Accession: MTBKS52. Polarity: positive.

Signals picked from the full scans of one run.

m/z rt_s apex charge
111.023 350 1.1e2 -
504.178 363 1.2e2 -
433.253 363 2.6e2 -
473.243 363 1.9e2 -
699.206 363 1.6e2 1
504.180 376 1.6e2 -
271.197 376 2.5e2 1
451.264 376 1.8e2 -
473.232 377 2.3e2 -
801.243 384 2.0e2 -
761.247 385 6.1e2 -
130.973 387 1.0e2 -
158.967 421 2.9e2 -
331.091 425 2.2e2 -
186.965 431 1.1e2 -
186.965 449 1.1e2 -
482.245 461 1.5e2 -
179.148 462 3.5e2 1
161.138 462 1.6e2 -
197.159 462 1.6e2 -
130.972 471 1.1e2 -
549.322 476 1.9e2 -
567.335 476 1.7e2 -
186.964 478 1.1e2 -
130.973 490 1.1e2 -
186.967 493 1.2e2 -
158.967 515 3.1e2 -
111.023 517 2.0e2 -
186.967 520 1.1e2 -
130.971 521 1.0e2 -
186.963 538 1.2e2 -
409.175 542 4.0e2 1
387.188 543 6.6e2 1
466.231 543 2.1e2 -
795.357 543 1.2e2 1
418.233 547 2.5e2 -
410.178 547 1.1e2 -
409.170 548 3.8e2 -
186.966 551 1.1e2 -
466.231 552 1.6e2 -
158.965 581 2.3e2 -
112.020 585 1.1e2 -
186.965 595 1.1e2 -
158.968 645 1.9e2 -
186.969 647 1.1e2 -
186.972 657 1.1e2 -
158.966 667 1.6e2 -
158.968 682 1.8e2 -
520.351 683 1.2e2 -
158.965 693 1.5e2 -
158.966 715 1.3e2 -
401.293 716 1.1e2 -
158.969 721 1.1e2 -
401.295 724 1.1e2 -
357.268 733 1.3e2 -
158.968 743 1.1e2 -
184.993 753 1.0e2 -
182.972 758 1.1e2 -
184.990 760 1.2e2 -
184.994 770 1.2e2 -
182.973 778 1.1e2 -
182.969 779 1.1e2 -
184.992 788 1.4e2 -
184.991 792 1.4e2 -
182.970 793 1.1e2 -
223.995 796 1.2e2 -
184.995 807 1.4e2 -
223.993 810 1.2e2 -
182.973 814 1.2e2 -
223.994 816 1.3e2 -
182.974 822 1.2e2 -
223.991 827 1.2e2 -
184.992 828 1.8e2 -
182.971 830 1.4e2 -
223.995 831 1.2e2 -
182.973 837 1.3e2 -
223.992 851 1.3e2 -
182.970 853 1.4e2 -
184.989 854 1.6e2 -
184.992 857 1.6e2 -
223.996 858 1.3e2 -
184.993 864 1.7e2 -
182.972 876 1.3e2 -
184.991 876 1.9e2 -
223.996 879 1.3e2 -
182.972 888 1.3e2 -
223.992 893 1.4e2 -
182.973 897 1.8e2 -
111.525 898 1.6e2 -
536.527 900 1.1e2 -
524.514 901 1.0e2 -
186.991 902 1.1e2 -
182.972 904 2.2e2 -
139.993 906 1.3e2 -
223.994 906 2.0e2 -
141.968 907 1.1e2 -
111.525 907 2.4e2 -
550.543 908 1.2e2 -
111.018 908 1.1e3 -
113.020 908 1.2e2 -
